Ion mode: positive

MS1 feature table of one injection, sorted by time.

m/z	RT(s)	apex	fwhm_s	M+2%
115.039	80	3.7e1	14	-
130.089	80	3.6e1	3	-
130.048	80	5.3e1	4	-
382.076	81	6.0e1	7	-
589.064	81	2.8e1	4	-
111.009	81	2.4e1	8	-
129.017	81	9.2e1	9	-
139.005	81	6.5e1	13	-
451.036	81	4.0e1	5	-
185.009	82	6.6e1	5	-
123.047	82	4.5e1	17	-
393.985	82	3.8e1	5	-
383.081	84	3.6e1	4	-
102.056	85	2.0e1	5	-
141.960	85	3.0e1	9	-
261.057	86	5.3e1	4	-
134.045	86	3.3e1	13	-
115.043	86	2.5e1	8	-
492.171	86	2.2e1	3	-
104.055	86	5.8e1	6	-
222.055	86	2.7e1	2	-
419.968	87	3.1e1	4	-
127.041	87	2.7e1	3	-
405.984	87	2.6e1	3	-
348.073	88	7.6e1	3	-
452.985	89	3.5e1	4	-
449.971	90	9.4e1	4	-
143.033	90	8.8e1	4	-
222.060	90	8.6e1	5	-
125.024	90	7.6e1	6	-
141.017	90	7.3e1	4	-
462.978	90	6.2e1	2	-
451.991	90	3.0e1	9	-
464.987	90	2.3e1	3	-
125.022	90	7.1e1	5	-
148.057	90	7.0e1	6	-
247.126	90	4.6e1	4	-
123.004	90	2.5e1	4	-
215.013	91	9.5e1	6	-
440.984	91	8.3e1	4	-
147.027	91	6.7e1	5	-
175.025	91	5.6e1	5	-
193.034	91	3.8e1	3	-
406.146	91	3.7e1	5	-
140.008	91	3.3e1	3	-
408.019	91	2.2e1	3	-
407.030	92	6.1e1	3	-
248.033	92	3.6e1	4	-
589.057	92	3.3e1	7	-
335.947	92	3.0e1	5	-
201.957	93	2.5e1	5	-
287.971	93	2.5e1	5	-
229.153	93	9.0e1	5	-
673.175	93	8.5e1	3	-
568.132	93	2.3e1	5	-
127.036	93	2.2e1	5	-
348.072	94	5.4e1	3	-
175.105	94	2.0e1	5	-
127.040	94	2.7e1	6	-
153.040	95	2.0e1	4	-
275.985	96	2.2e1	3	-
113.962	97	2.1e1	6	-
127.040	97	2.7e1	6	-
228.964	98	4.5e1	6	-
524.196	98	2.4e1	4	-
143.032	98	2.2e1	7	-
211.961	99	2.4e1	6	-
256.131	99	5.0e1	5	-
141.959	101	4.6e1	15	-
170.078	101	2.5e1	9	-
166.058	103	3.1e1	5	-
104.108	103	2.7e1	7	-
130.967	104	2.6e1	13	-
121.064	108	3.4e1	6	-
364.063	108	2.3e1	3	-
337.093	109	3.0e1	4	-
697.086	109	2.9e1	4	-
539.124	109	2.1e1	3	-
514.123	110	9.2e1	4	-
816.267	110	4.2e1	3	-
313.571	110	3.3e1	3	-
673.172	110	2.7e1	3	-
130.964	110	2.7e1	7	-
148.057	110	2.3e1	8	-
113.964	110	2.1e1	3	-
205.120	111	2.9e1	3	-
524.192	112	4.9e1	5	-
205.034	112	3.5e1	6	-
275.017	113	4.7e1	5	-
259.040	113	4.4e1	4	-
355.074	113	9.3e1	4	-
666.059	113	6.7e1	5	-
119.048	113	5.3e1	5	-
290.983	113	4.8e1	3	-
275.563	113	3.9e1	3	-
538.132	113	3.7e1	5	-
219.134	114	6.0e1	4	-
666.071	114	5.8e1	5	-
290.975	114	4.6e1	3	-
241.154	114	6.8e1	9	-
247.129	115	5.1e1	4	-
159.027	115	3.6e1	5	-
219.045	115	3.4e1	6	-
170.045	115	5.6e1	3	-
142.047	115	2.0e1	5	-
169.010	116	6.2e1	5	-
130.967	117	2.4e1	6	-
128.952	118	2.2e1	10	-
121.066	119	3.5e1	4	-
219.133	120	6.3e1	4	-
141.958	121	3.6e1	8	-
116.072	121	5.4e1	6	-
258.144	122	4.7e1	5	-
133.105	122	8.4e1	4	-
116.069	123	5.2e1	4	-
137.047	123	2.1e1	4	-
186.074	124	2.6e1	4	-
435.200	124	2.3e1	5	-
171.109	125	2.0e1	3	-
241.156	126	4.9e1	6	-
128.955	126	2.7e1	8	-
307.076	126	2.3e1	4	-
246.149	126	3.7e1	5	-
141.962	126	3.6e1	6	-
288.205	127	2.0e1	3	-
251.104	128	2.9e1	4	-
335.162	128	2.3e1	3	-
113.964	128	3.9e1	32	-
203.137	130	4.8e1	3	-
478.112	130	6.8e1	4	-
464.075	131	4.2e1	4	-
481.103	131	8.5e1	4	-
141.958	131	4.5e1	28	-
158.961	133	7.4e1	13	-
186.956	133	2.5e1	16	-
269.112	134	5.0e1	3	-
268.107	134	2.5e1	2	-
491.202	135	2.8e1	3	-
306.040	135	4.4e1	4	-
179.069	135	2.3e1	4	-
160.076	136	8.4e1	4	-
130.970	136	4.3e1	3	-
203.140	136	9.4e1	4	-
296.130	136	4.4e1	3	-
253.118	136	2.6e1	5	-
130.966	138	4.8e1	29	-
347.183	138	2.1e1	3	-
141.055	139	2.1e1	3	-
189.125	139	9.0e1	4	-
388.217	140	4.8e1	5	-
139.036	141	3.1e1	6	-
179.049	142	7.3e1	4	-
275.105	142	2.8e1	3	-
215.139	142	4.4e1	4	-
314.179	142	3.2e1	5	-
162.021	144	3.1e1	4	-
128.952	145	4.5e1	28	-
121.086	145	3.4e1	4	-
376.172	145	2.8e1	5	-
305.123	146	6.4e1	4	-
215.142	146	4.2e1	5	-
186.960	147	2.5e1	7	-
375.205	147	2.0e1	4	-
187.059	147	5.8e1	4	-
138.057	147	2.2e1	3	-
343.195	148	2.1e1	4	-
116.069	150	4.7e1	3	-
219.966	150	5.1e1	4	-
247.963	151	3.9e1	2	-
180.087	151	2.9e1	4	-
131.049	153	8.9e1	4	-
452.170	153	5.9e1	6	-
103.055	153	5.3e1	3	-
137.060	155	6.3e1	3	-
348.176	155	3.7e1	3	-
435.166	155	2.8e1	5	-
288.198	155	2.5e1	4	-
745.364	156	6.2e1	6	-
338.104	156	7.4e1	2	-
311.119	156	3.9e1	3	-
452.176	157	5.2e1	4	-
504.233	157	2.5e1	2	-
252.071	158	2.8e1	3	-
404.148	159	9.3e1	3	-
155.031	159	5.1e1	2	-
113.965	159	4.4e1	12	-
369.997	159	6.3e1	4	-
382.167	159	5.7e1	3	-
261.040	159	5.5e1	4	-
227.106	159	3.8e1	3	-
132.103	159	2.4e1	3	-
171.065	160	3.9e1	4	-
139.036	160	2.1e1	2	-
128.953	161	4.8e1	12	-
422.161	162	7.2e1	4	-
242.100	162	8.7e1	3	-
233.149	162	3.3e1	5	-
111.022	163	2.0e1	10	-
173.128	164	4.9e1	3	-
331.197	164	2.7e1	5	-
281.151	164	5.6e1	3	-
141.958	164	3.5e1	12	-
177.054	165	2.2e1	5	-
113.963	166	4.8e1	16	-
247.126	166	2.4e1	4	-
330.993	166	4.1e1	5	-
243.130	167	5.6e1	4	-
158.082	167	2.7e1	5	-
260.160	167	7.6e1	3	-
159.026	167	6.1e1	4	-
143.115	167	2.4e1	3	-
111.017	169	2.0e1	6	-
128.950	170	3.6e1	13	-
132.101	171	4.8e1	4	-
254.088	171	3.7e1	9	-
143.116	172	2.6e1	3	-
189.122	172	8.3e1	2	-
235.142	174	5.6e1	3	-
364.172	174	2.0e1	2	-
363.162	175	6.9e1	3	-
229.156	176	5.7e1	5	-
135.098	176	6.3e1	3	-
168.066	177	3.6e1	4	-
332.216	177	4.6e1	3	-
229.152	178	4.5e1	10	-
235.064	179	3.3e1	4	-
111.018	179	2.3e1	13	-
128.953	181	4.1e1	5	-
757.182	181	3.5e1	6	-
146.062	181	2.7e1	3	-
128.951	184	4.6e1	9	-
700.149	184	3.4e1	4	-
259.044	186	3.3e1	3	-
149.044	186	2.4e1	4	-
141.958	189	3.9e1	22	-
700.159	190	3.4e1	4	-
116.074	190	2.5e1	5	-
146.062	191	5.4e1	4	-
353.094	193	7.0e1	4	-
411.087	193	6.0e1	4	-
442.021	193	2.3e1	2	-
113.059	194	3.5e1	3	-
443.028	194	3.4e1	3	-
427.060	194	3.3e1	4	-
165.052	194	3.0e1	3	-
186.953	194	2.2e1	4	-
376.164	194	2.9e1	5	-
309.169	194	2.2e1	3	-
787.187	195	5.7e1	3	-
599.155	195	4.1e1	5	-
166.086	195	2.7e1	3	-
128.951	197	4.3e1	8	-
420.141	198	5.1e1	2	-
494.165	198	4.1e1	3	-
419.121	199	6.8e1	4	-
171.065	199	5.6e1	3	-
261.141	200	6.0e1	3	-
130.966	200	4.9e1	33	-
170.056	200	3.0e1	3	-
265.153	200	8.8e1	4	-
263.142	201	5.5e1	2	-
227.166	201	4.7e1	3	-
581.146	203	4.4e1	3	-
190.049	203	4.3e1	4	-
599.158	204	9.5e1	4	-
158.959	204	9.5e1	5	-
552.587	204	3.3e1	3	-
186.956	204	3.2e1	7	-
259.114	205	6.1e1	5	-
128.953	205	4.8e1	8	-
341.137	205	3.5e1	3	-
339.100	205	2.0e1	5	-
449.162	206	6.5e1	3	-
113.964	207	6.4e1	53	-
141.959	208	3.4e1	12	-
374.225	210	5.1e1	3	-
433.223	211	4.2e1	3	-
111.018	212	2.5e1	50	-
341.142	212	2.3e1	3	-
417.243	212	2.1e1	5	-
594.798	213	6.6e1	3	-
186.953	213	2.5e1	10	-
117.091	214	9.0e1	3	-
279.136	214	8.2e1	4	-
334.037	214	6.9e1	3	-
702.201	214	5.9e1	2	-
127.076	214	5.6e1	3	-
262.115	214	2.4e1	4	-
377.180	215	3.9e1	5	-
293.116	215	5.9e1	3	-
295.128	215	5.3e1	3	-
377.173	215	3.5e1	4	-
619.099	216	3.1e1	4	-
1796.353	216	2.4e1	2	-
598.153	216	2.0e1	4	-
607.603	217	7.3e1	5	-
597.142	217	6.1e1	4	-
461.101	217	2.7e1	3	-
338.546	217	2.1e1	3	-
603.126	217	8.5e1	4	-
693.085	218	4.2e1	4	-
128.951	218	3.7e1	6	-
450.103	219	2.7e1	4	-
457.105	220	2.2e1	6	-
293.113	220	9.4e1	4	-
452.164	221	4.9e1	3	-
130.965	222	4.4e1	11	-
263.141	222	4.0e1	7	-
402.170	223	3.7e1	4	-
255.123	223	3.2e1	4	-
130.969	223	4.6e1	6	-
621.212	223	3.0e1	4	-
128.953	224	4.3e1	7	-
727.202	225	8.1e1	3	-
186.958	225	4.2e1	7	-
667.838	225	2.9e1	4	-
158.962	225	9.2e1	45	-
245.185	226	6.6e1	3	-
141.959	226	3.4e1	16	-
410.176	226	2.6e1	4	-
743.201	227	8.3e1	4	-
209.117	227	2.1e1	2	-
207.068	228	2.3e1	5	-
1215.211	228	8.7e1	7	-
564.143	228	7.3e1	6	-
1183.253	228	5.2e1	5	-
1184.282	228	2.4e1	4	-
724.050	228	2.3e1	4	-
1794.334	228	2.2e1	6	-
603.133	229	9.3e1	7	-
608.109	229	7.3e1	3	-
680.054	229	5.8e1	4	-
607.608	229	5.2e1	3	-
177.056	229	2.6e1	5	-
473.252	230	5.2e1	4	-
407.174	230	4.9e1	6	-
141.088	230	2.1e1	4	-
619.105	231	4.1e1	3	-
608.100	231	7.8e1	5	-
614.143	231	7.3e1	6	-
607.596	231	6.3e1	5	-
584.832	231	3.9e1	3	-
1795.333	231	3.4e1	5	-
461.106	231	2.6e1	6	-
615.139	231	2.4e1	4	-
635.069	232	6.7e1	2	-
986.300	232	2.1e1	6	-
599.610	232	3.0e1	3	-
1709.434	233	8.9e1	2	-
600.105	233	4.6e1	3	-
1199.220	233	4.4e1	4	-
587.132	233	7.7e1	4	-
592.110	233	6.0e1	3	-
566.409	233	3.9e1	4	-
708.079	233	2.3e1	3	-
463.181	234	6.9e1	3	-
458.222	235	8.9e1	2	-
613.942	235	6.9e1	4	-
1831.446	235	9.1e1	3	-
1223.317	235	7.8e1	3	-
615.610	235	3.7e1	3	-
627.158	236	8.0e1	4	-
447.093	236	6.3e1	3	-
1243.283	236	3.8e1	2	-
625.143	236	3.5e1	3	-
1244.306	236	2.6e1	4	-
634.143	236	4.0e1	5	-
333.041	236	2.4e1	3	-
349.143	237	2.6e1	9	-
787.201	237	6.7e1	4	-
461.260	237	2.7e1	4	-
640.276	238	7.1e1	4	-
758.225	238	6.1e1	3	-
175.149	239	8.9e1	3	-
128.955	239	4.2e1	5	-
111.021	239	3.0e1	8	-
141.957	239	3.0e1	8	-
158.962	240	8.2e1	8	-
130.967	240	4.6e1	6	-
128.950	241	4.0e1	10	-
411.201	241	3.9e1	3	-
442.129	242	8.1e1	2	-
357.115	242	8.9e1	3	-
272.112	242	7.3e1	3	-
155.069	242	5.0e1	3	-
352.162	242	4.3e1	3	-
373.095	242	4.0e1	2	-
403.254	242	3.4e1	3	-
433.115	243	6.8e1	4	-
587.132	244	9.5e1	3	-
1129.300	244	7.7e1	3	-
956.128	244	7.3e1	3	-
1294.180	245	6.6e1	3	-
729.229	245	3.8e1	5	-
728.202	245	8.9e1	3	-
1408.195	245	8.1e1	3	-
434.016	246	9.1e1	4	-
1072.104	246	2.4e1	3	-
322.178	246	7.1e1	3	-
431.092	247	9.3e1	4	-
